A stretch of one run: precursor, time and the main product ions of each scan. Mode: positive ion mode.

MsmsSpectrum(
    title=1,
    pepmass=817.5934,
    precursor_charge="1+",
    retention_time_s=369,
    peakList={
    55.0552: 296,
    67.0553: 283,
    79.0553: 339,
    81.0710: 605,
    91.0556: 369,
    93.0712: 542,
    95.0869: 773,
    101.0610: 256,
    105.0715: 877,
    107.0871: 1101,
    109.1026: 367,
    119.0873: 970,
    121.1028: 520,
    131.0875: 437,
    133.1031: 699,
    135.1186: 413,
    143.0878: 300,
    145.1032: 788,
    147.1189: 940,
    157.1033: 459,
    159.1191: 956,
    161.1346: 553,
    171.1195: 276,
    173.1349: 342,
    185.1351: 396,
    187.1505: 291,
    199.1508: 438,
    211.1509: 488,
    213.1666: 506,
    231.1779: 365,
    247.1725: 633,
    259.1736: 255,
    261.1878: 430,
    337.2561: 324,
    355.2678: 3586,
    373.2784: 9999
}
)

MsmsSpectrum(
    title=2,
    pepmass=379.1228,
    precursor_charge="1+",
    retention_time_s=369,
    peakList={
    55.0188: 225,
    68.9982: 145,
    79.0552: 234,
    95.0504: 113,
    97.0297: 192,
    107.0506: 2280,
    119.0505: 146,
    121.0665: 199,
    123.0091: 243,
    137.0254: 207,
    141.0201: 392,
    147.0461: 709,
    153.0204: 1437,
    165.0205: 9999,
    179.0361: 134,
    183.0315: 2610,
    191.0366: 207,
    259.0634: 107,
    273.0793: 2976,
    285.0795: 7304,
    379.1229: 275
}
)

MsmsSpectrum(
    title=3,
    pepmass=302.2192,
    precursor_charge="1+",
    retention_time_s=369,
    peakList={
    55.0552: 2278,
    57.0709: 1346,
    67.0553: 4697,
    69.0708: 3557,
    71.0502: 823,
    71.0866: 779,
    79.0552: 1273,
    81.0710: 9110,
    83.0867: 2693,
    85.0662: 632,
    91.0556: 1034,
    93.0712: 1465,
    95.0869: 7758,
    97.1025: 1258,
    105.0714: 1416,
    107.0873: 2098,
    109.0664: 513,
    109.1028: 6157,
    119.0872: 1970,
    121.1028: 815,
    123.0820: 948,
    123.1188: 1835,
    133.1031: 2517,
    135.1186: 878,
    137.0978: 682,
    147.1190: 1044,
    151.1137: 678,
    163.1505: 1120,
    165.1661: 9999,
    189.1664: 7109,
    207.1772: 5058,
    225.1865: 547,
    240.2351: 3466,
    241.2388: 2546,
    285.1924: 5234,
    302.2180: 938
}
)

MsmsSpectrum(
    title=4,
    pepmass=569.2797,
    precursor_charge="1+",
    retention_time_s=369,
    peakList={
    55.0553: 283,
    67.0553: 1108,
    70.0298: 776,
    79.0554: 1136,
    81.0710: 732,
    83.0504: 221,
    85.0119: 370,
    88.0405: 9999,
    91.0556: 1318,
    93.0715: 1088,
    95.0870: 673,
    99.0273: 226,
    102.9686: 259,
    105.0715: 1201,
    107.0871: 475,
    109.1027: 388,
    117.0716: 801,
    119.0872: 602,
    120.0130: 649,
    121.1023: 241,
    122.0286: 343,
    129.0716: 564,
    131.0875: 458,
    133.1030: 340,
    143.0878: 409,
    145.1032: 478,
    147.1186: 246,
    157.1036: 327,
    159.1192: 333,
    169.1033: 269,
    171.1191: 223,
    175.1508: 232,
    359.2068: 363,
    391.1815: 424,
    480.2313: 1499,
    569.2782: 1731
}
)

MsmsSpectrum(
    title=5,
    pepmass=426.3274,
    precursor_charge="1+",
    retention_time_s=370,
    peakList={
    67.0552: 347,
    79.0553: 499,
    81.0710: 878,
    91.0557: 441,
    93.0712: 693,
    95.0868: 1116,
    101.0611: 346,
    105.0713: 1160,
    107.0870: 1439,
    109.1027: 517,
    119.0872: 1273,
    121.1030: 693,
    131.0873: 571,
    133.1031: 1250,
    135.1188: 529,
    145.1034: 1339,
    147.1189: 1500,
    157.1037: 426,
    159.1190: 1343,
    161.1347: 1130,
    171.1192: 497,
    173.1351: 429,
    185.1350: 418,
    199.1510: 669,
    207.1411: 413,
    211.1502: 519,
    213.1667: 968,
    231.1767: 433,
    245.1562: 384,
    247.1725: 712,
    261.1875: 501,
    319.2455: 326,
    337.2563: 560,
    355.2678: 7450,
    373.2786: 9999,
    391.2894: 523
}
)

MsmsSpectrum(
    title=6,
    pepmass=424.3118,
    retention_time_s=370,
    peakList={
    55.0552: 419,
    67.0553: 306,
    79.0554: 257,
    81.0710: 542,
    91.0556: 299,
    93.0712: 536,
    95.0869: 562,
    105.0713: 562,
    107.0872: 662,
    119.0871: 707,
    123.0820: 309,
    131.0876: 295,
    133.1030: 442,
    143.0876: 393,
    145.1031: 630,
    147.1187: 425,
    157.1034: 563,
    159.1192: 918,
    169.1035: 301,
    171.1193: 467,
    173.1349: 330,
    183.1194: 421,
    185.1355: 541,
    197.1355: 566,
    199.1515: 416,
    209.1357: 281,
    211.1511: 651,
    225.1668: 317,
    237.1675: 404,
    245.1565: 347,
    259.1728: 270,
    335.2410: 1175,
    353.2521: 4321,
    371.2628: 9999,
    389.2738: 1224,
    424.3109: 1487
}
)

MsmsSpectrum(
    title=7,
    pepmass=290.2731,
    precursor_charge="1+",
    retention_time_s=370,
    peakList={
    55.0554: 82,
    56.0505: 1050,
    57.0709: 979,
    58.0662: 665,
    60.0453: 187,
    71.0864: 410,
    74.0611: 1108,
    84.0403: 71,
    85.1024: 105,
    86.0614: 132,
    88.0770: 3242,
    104.0723: 110,
    111.0294: 75,
    118.0879: 616,
    122.0830: 588,
    166.0892: 124,
    209.0699: 93,
    232.1956: 76,
    242.2511: 3974,
    272.2627: 202,
    290.2729: 9999
}
)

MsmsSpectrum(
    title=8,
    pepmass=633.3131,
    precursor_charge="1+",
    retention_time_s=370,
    peakList={
    103.8828: 445,
    329.1314: 3193,
    330.1326: 614,
    331.1454: 862,
    341.1315: 2966,
    343.1456: 1323,
    468.0278: 488,
    510.1716: 584,
    578.0553: 587,
    633.3124: 9999
}
)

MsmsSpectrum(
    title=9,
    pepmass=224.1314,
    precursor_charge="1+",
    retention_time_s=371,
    peakList={
    58.0662: 1452,
    60.0818: 821,
    73.0660: 169,
    77.0396: 321,
    79.0553: 2130,
    91.0555: 1692,
    93.0712: 6020,
    95.0505: 646,
    105.0462: 277,
    113.9652: 513,
    114.9497: 139,
    119.0509: 934,
    121.0666: 2218,
    141.9605: 345,
    155.9771: 279,
    159.9718: 396,
    165.0570: 3606,
    200.9752: 418,
    215.0602: 130,
    224.1312: 9999
}
)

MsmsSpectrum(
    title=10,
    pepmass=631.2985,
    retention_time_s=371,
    peakList={
    186.8329: 506,
    329.1299: 2600,
    341.1294: 2859,
    429.7845: 512,
    631.2984: 9999
}
)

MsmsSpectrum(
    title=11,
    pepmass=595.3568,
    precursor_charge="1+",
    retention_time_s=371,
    peakList={
    55.0553: 155,
    83.0865: 182,
    96.0821: 164,
    120.0825: 433,
    121.0904: 281,
    124.0775: 1213,
    126.0929: 185,
    134.0984: 135,
    136.1138: 146,
    138.0934: 618,
    162.0942: 157,
    166.0889: 119,
    180.1044: 9999,
    181.1079: 439,
    303.1745: 2534,
    304.1779: 315,
    305.1898: 517,
    345.1841: 209,
    470.2722: 178
}
)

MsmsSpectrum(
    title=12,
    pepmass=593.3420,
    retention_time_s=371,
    peakList={
    96.0822: 209,
    120.0824: 424,
    121.0902: 199,
    124.0775: 2095,
    134.0985: 106,
    136.0776: 399,
    136.1138: 169,
    138.0933: 587,
    162.0931: 187,
    164.0728: 421,
    166.0881: 102,
    180.1044: 9999,
    211.1250: 123,
    285.1639: 275,
    303.1745: 5224,
    343.1696: 547,
    344.1770: 785,
    468.2557: 652,
    593.3392: 359
}
)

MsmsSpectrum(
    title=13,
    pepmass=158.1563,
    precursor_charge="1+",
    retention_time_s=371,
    peakList={
    56.0505: 88,
    57.0709: 1980,
    69.0709: 106,
    74.0610: 73,
    86.0976: 198,
    102.0567: 67,
    102.0928: 4697,
    112.1136: 308,
    116.1085: 133,
    128.9528: 75,
    158.1562: 9999
}
)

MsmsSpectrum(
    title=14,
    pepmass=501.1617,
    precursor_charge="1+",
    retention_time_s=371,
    peakList={
    79.0553: 536,
    81.0346: 505,
    81.0711: 231,
    95.0504: 388,
    95.0868: 260,
    105.0714: 214,
    107.0507: 9999,
    109.0302: 1012,
    123.0457: 480,
    126.0235: 256,
    139.0408: 328,
    149.0250: 235,
    151.0413: 828,
    165.0205: 1571,
    177.0208: 2145,
    183.0318: 340,
    191.0365: 462,
    195.0317: 2488,
    207.0321: 301,
    227.0739: 241,
    243.0690: 317,
    245.0836: 206,
    255.0685: 635,
    259.0639: 333,
    267.0684: 340,
    271.0641: 699,
    283.0635: 231,
    289.0734: 278,
    301.0749: 556,
    313.0750: 1583,
    349.1115: 249,
    377.1072: 272,
    395.1176: 2241,
    407.1178: 3405,
    464.2905: 444,
    465.2922: 390
}
)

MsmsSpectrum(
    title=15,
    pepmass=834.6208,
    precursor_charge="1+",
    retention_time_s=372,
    peakList={
    81.0710: 549,
    93.0713: 477,
    95.0869: 564,
    101.0612: 255,
    105.0714: 712,
    107.0870: 804,
    109.1029: 322,
    119.0873: 703,
    121.1028: 423,
    131.0874: 408,
    133.1031: 571,
    135.1187: 317,
    145.1032: 862,
    147.1188: 624,
    157.1035: 406,
    159.1190: 803,
    161.1346: 444,
    171.1189: 376,
    173.1352: 314,
    185.1348: 480,
    199.1508: 596,
    209.1360: 337,
    213.1666: 939,
    227.1464: 292,
    227.1821: 421,
    239.1830: 268,
    241.1979: 289,
    245.1567: 692,
    247.1730: 378,
    261.1892: 278,
    319.2466: 429,
    337.2572: 655,
    355.2677: 9999,
    373.2784: 8085,
    391.2892: 665,
    426.3267: 2810
}
)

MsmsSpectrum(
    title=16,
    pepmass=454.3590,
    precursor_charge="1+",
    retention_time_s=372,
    peakList={
    55.0553: 572,
    70.0448: 519,
    81.0710: 1049,
    83.0804: 505,
    93.0715: 760,
    95.0865: 674,
    107.0867: 784,
    110.9283: 512,
    126.0241: 1378,
    137.0980: 705,
    151.8831: 627,
    165.0932: 4111,
    200.1113: 625,
    238.2926: 604,
    401.1930: 704,
    454.3590: 9999
}
)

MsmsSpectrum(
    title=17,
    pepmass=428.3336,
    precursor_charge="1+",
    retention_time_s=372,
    peakList={
    67.0553: 688,
    81.0711: 1248,
    91.0557: 636,
    93.0713: 1316,
    95.0869: 1282,
    105.0715: 1442,
    106.0749: 616,
    107.0871: 1514,
    108.0905: 742,
    109.1028: 676,
    119.0874: 1786,
    120.0906: 953,
    121.1029: 802,
    131.0878: 679,
    133.1032: 1112,
    134.1063: 730,
    145.1036: 1274,
    146.1066: 1136,
    147.1191: 994,
    148.1226: 877,
    159.1199: 914,
    160.1224: 976,
    161.1349: 577,
    162.1382: 624,
    165.0935: 2330,
    199.1511: 584,
    200.1549: 909,
    213.1674: 620,
    214.1702: 1186,
    228.1851: 596,
    355.2679: 1910,
    356.2714: 9755,
    357.2744: 9999,
    373.2779: 665,
    374.2821: 5654,
    375.2852: 7494
}
)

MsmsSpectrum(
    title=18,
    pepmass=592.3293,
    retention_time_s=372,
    peakList={
    95.0867: 177,
    96.0817: 184,
    120.0825: 348,
    121.0902: 170,
    122.0617: 179,
    124.0773: 1084,
    134.0983: 162,
    136.0777: 2568,
    136.1136: 160,
    137.0811: 182,
    138.0935: 487,
    162.0935: 270,
    164.0729: 2436,
    165.0761: 474,
    180.1045: 6142,
    181.1077: 299,
    211.1259: 749,
    212.1317: 213,
    224.1348: 182,
    225.1416: 828,
    226.1450: 185,
    265.1366: 191,
    269.1321: 330,
    283.1488: 554,
    284.1538: 290,
    285.1625: 275,
    299.1431: 411,
    299.1776: 280,
    301.1589: 226,
    303.1746: 2330,
    343.1698: 9999,
    344.1735: 6171,
    466.2401: 500,
    467.2445: 773,
    468.2560: 962,
    592.3287: 5283
}
)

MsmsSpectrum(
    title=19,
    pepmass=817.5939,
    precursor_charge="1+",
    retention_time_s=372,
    peakList={
    55.0553: 363,
    67.0552: 366,
    79.0554: 350,
    81.0710: 896,
    91.0556: 434,
    93.0712: 720,
    95.0869: 1009,
    105.0714: 1205,
    107.0870: 1179,
    109.1031: 432,
    119.0872: 1251,
    121.1030: 561,
    131.0875: 526,
    133.1031: 851,
    135.1187: 384,
    145.1032: 1329,
    147.1190: 952,
    157.1035: 555,
    159.1191: 954,
    161.1347: 372,
    171.1193: 485,
    173.1351: 405,
    185.1351: 520,
    199.1508: 822,
    209.1366: 397,
    213.1668: 897,
    227.1464: 350,
    227.1825: 488,
    239.1828: 382,
    245.1564: 425,
    247.1724: 377,
    261.1883: 363,
    319.2462: 406,
    337.2566: 580,
    355.2678: 9999,
    373.2785: 9023
}
)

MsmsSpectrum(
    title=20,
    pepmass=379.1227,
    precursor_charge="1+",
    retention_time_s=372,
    peakList={
    51.9106: 104,
    55.0189: 340,
    68.9980: 165,
    71.0505: 115,
    79.0189: 112,
    79.0554: 244,
    81.0345: 152,
    91.0556: 116,
    107.0507: 2268,
    119.0508: 153,
    121.0666: 208,
    123.0092: 290,
    125.9915: 124,
    137.0252: 170,
    141.0203: 384,
    147.0463: 640,
    153.0204: 1169,
    165.0206: 9999,
    179.0359: 142,
    183.0315: 2722,
    191.0366: 298,
    273.0505: 214,
    273.0793: 3288,
    285.0796: 7206,
    379.1235: 303
}
)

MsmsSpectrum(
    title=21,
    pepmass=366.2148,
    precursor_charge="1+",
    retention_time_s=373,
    peakList={
    67.0553: 431,
    69.0709: 969,
    75.0274: 9999,
    79.0556: 378,
    81.0710: 1488,
    92.0541: 3369,
    93.0714: 462,
    95.0870: 847,
    109.0661: 635,
    109.1027: 484,
    111.1183: 462,
    121.0665: 1249,
    123.9939: 378,
    137.0617: 7504,
    139.1146: 344,
    149.0619: 595,
    149.0977: 926,
    151.0772: 489,
    163.0776: 2073,
    177.0934: 9218,
    182.1563: 464,
    189.0937: 982,
    191.1089: 916,
    201.0941: 490,
    230.1606: 2524,
    243.2984: 518,
    247.1734: 489,
    257.1578: 1330,
    267.2140: 451,
    271.1742: 474,
    275.1667: 786,
    285.2260: 1241,
    318.2107: 918,
    331.2300: 1046,
    349.2429: 458,
    366.2144: 4658
}
)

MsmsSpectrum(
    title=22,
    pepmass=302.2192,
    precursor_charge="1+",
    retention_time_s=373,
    peakList={
    55.0553: 3164,
    57.0710: 1050,
    67.0553: 4914,
    69.0708: 3774,
    71.0502: 958,
    71.0866: 559,
    79.0552: 1072,
    81.0710: 9936,
    83.0867: 3266,
    85.0660: 967,
    85.1022: 643,
    91.0554: 2304,
    93.0712: 2003,
    95.0869: 8305,
    97.0664: 639,
    97.1026: 1031,
    99.0452: 856,
    105.0715: 1402,
    107.0872: 2041,
    109.1029: 6484,
    111.1183: 668,
    119.0872: 2259,
    121.1029: 1348,
    123.0821: 1115,
    123.1185: 1482,
    133.1033: 2702,
    135.1182: 881,
    137.0975: 818,
    147.1190: 1493,
    161.1348: 796,
    165.1661: 9999,
    189.1665: 8241,
    207.1770: 5663,
    225.1889: 759,
    285.1923: 4238,
    302.2188: 924
}
)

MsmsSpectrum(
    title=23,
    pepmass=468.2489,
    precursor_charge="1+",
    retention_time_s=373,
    peakList={
    55.0552: 282,
    59.0507: 156,
    67.0305: 164,
    69.0709: 226,
    79.0552: 533,
    81.0709: 755,
    91.0559: 341,
    93.0711: 386,
    95.0868: 462,
    107.0870: 285,
    109.0667: 394,
    109.1029: 221,
    119.0867: 205,
    121.1024: 285,
    123.0818: 227,
    126.0236: 478,
    133.1033: 298,
    136.0777: 658,
    137.0617: 9999,
    147.1199: 232,
    159.1187: 182,
    164.0727: 719,
    175.0179: 309,
    180.1047: 327,
    219.1775: 222,
    243.1745: 204,
    343.1685: 1017,
    344.1814: 843,
    395.1069: 307,
    397.3145: 236,
    400.2715: 233,
    468.2522: 1023
}
)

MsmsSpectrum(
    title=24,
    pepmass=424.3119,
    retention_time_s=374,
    peakList={
    55.0552: 311,
    79.0553: 260,
    81.0710: 392,
    93.0713: 368,
    95.0868: 541,
    101.0613: 233,
    105.0712: 640,
    107.0873: 556,
    109.1028: 302,
    119.0873: 723,
    121.1029: 384,
    123.0822: 253,
    131.0875: 350,
    133.1028: 489,
    143.0872: 430,
    145.1029: 449,
    147.1189: 328,
    157.1035: 619,
    159.1192: 659,
    169.1029: 269,
    171.1193: 356,
    173.1349: 292,
    183.1197: 352,
    185.1354: 436,
    197.1354: 283,
    199.1509: 441,
    211.1513: 748,
    223.1514: 288,
    225.1671: 314,
    227.1459: 278,
    265.1981: 276,
    335.2412: 864,
    353.2519: 3235,
    371.2625: 9999,
    389.2740: 1592,
    424.3119: 1514
}
)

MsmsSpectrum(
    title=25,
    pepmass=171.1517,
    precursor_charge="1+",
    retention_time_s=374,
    peakList={
    55.0552: 2178,
    72.0454: 9154,
    83.0866: 2766,
    89.0721: 9999,
    93.0711: 359,
    100.1135: 686,
    168.8170: 343,
    171.1515: 9755
}
)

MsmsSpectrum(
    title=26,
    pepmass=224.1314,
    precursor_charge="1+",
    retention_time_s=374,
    peakList={
    53.0396: 125,
    56.9433: 187,
    58.0661: 1255,
    60.0819: 942,
    62.0534: 136,
    72.9380: 185,
    77.0396: 290,
    79.0553: 2063,
    84.0537: 146,
    91.0555: 1876,
    93.0712: 6640,
    95.0504: 601,
    97.9703: 184,
    103.0558: 228,
    105.0464: 299,
    113.9654: 776,
    114.9494: 136,
    119.0510: 643,
    120.0583: 159,
    121.0666: 2317,
    131.9763: 170,
    141.9608: 350,
    155.9769: 382,
    159.9713: 500,
    165.0571: 3742,
    200.9756: 308,
    224.1311: 9999
}
)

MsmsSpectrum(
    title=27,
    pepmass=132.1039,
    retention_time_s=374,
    peakList={
    69.0709: 538,
    86.0976: 9999,
    88.0055: 2066,
    89.0032: 1421,
    97.0110: 915,
    98.0087: 507,
    115.9656: 419,
    117.9612: 195,
    132.1038: 232
}
)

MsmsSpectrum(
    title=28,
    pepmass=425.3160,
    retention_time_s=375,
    peakList={
    55.0551: 674,
    67.0552: 630,
    79.0551: 565,
    81.0710: 962,
    93.0712: 1018,
    95.0869: 1391,
    105.0715: 1131,
    107.0871: 1376,
    109.1027: 464,
    119.0871: 1249,
    121.1027: 612,
    123.0823: 718,
    131.0875: 663,
    143.0879: 460,
    145.1032: 1709,
    147.1186: 1050,
    157.1036: 786,
    159.1193: 982,
    183.1188: 659,
    185.1353: 630,
    198.1879: 861,
    199.1518: 779,
    211.1512: 671,
    213.1669: 453,
    229.1606: 448,
    335.2404: 521,
    336.2454: 1208,
    353.2534: 2080,
    354.2555: 3669,
    355.2673: 1512,
    371.2625: 5727,
    372.2666: 9999,
    373.2776: 1288,
    389.2758: 558,
    390.2773: 1488,
    425.3102: 794
}
)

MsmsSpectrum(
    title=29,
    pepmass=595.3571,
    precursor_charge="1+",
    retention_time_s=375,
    peakList={
    55.0552: 122,
    83.0867: 204,
    96.0821: 187,
    120.0825: 346,
    121.0903: 217,
    124.0775: 1070,
    126.0932: 160,
    134.0981: 113,
    136.1139: 130,
    138.0933: 533,
    162.0934: 150,
    166.0884: 169,
    180.1044: 9999,
    181.1080: 164,
    303.1744: 2780,
    304.1781: 113,
    305.1899: 528,
    345.1841: 203,
    470.2712: 269
}
)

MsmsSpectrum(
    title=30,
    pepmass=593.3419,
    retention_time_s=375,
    peakList={
    96.0820: 248,
    120.0824: 423,
    121.0904: 278,
    124.0775: 2145,
    134.0982: 124,
    136.0777: 545,
    136.1138: 190,
    138.0933: 673,
    162.0929: 130,
    164.0729: 504,
    166.0886: 131,
    180.1044: 9999,
    211.1258: 203,
    212.1333: 119,
    225.1409: 173,
    270.1408: 128,
    271.1476: 141,
    283.1479: 102,
    285.1631: 477,
    303.1744: 5371,
    343.1695: 901,
    344.1769: 1318,
    468.2554: 853,
    469.2604: 129,
    593.3403: 904
}
)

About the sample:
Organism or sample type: Mus musculus
Instrument: Q Exactive
Title: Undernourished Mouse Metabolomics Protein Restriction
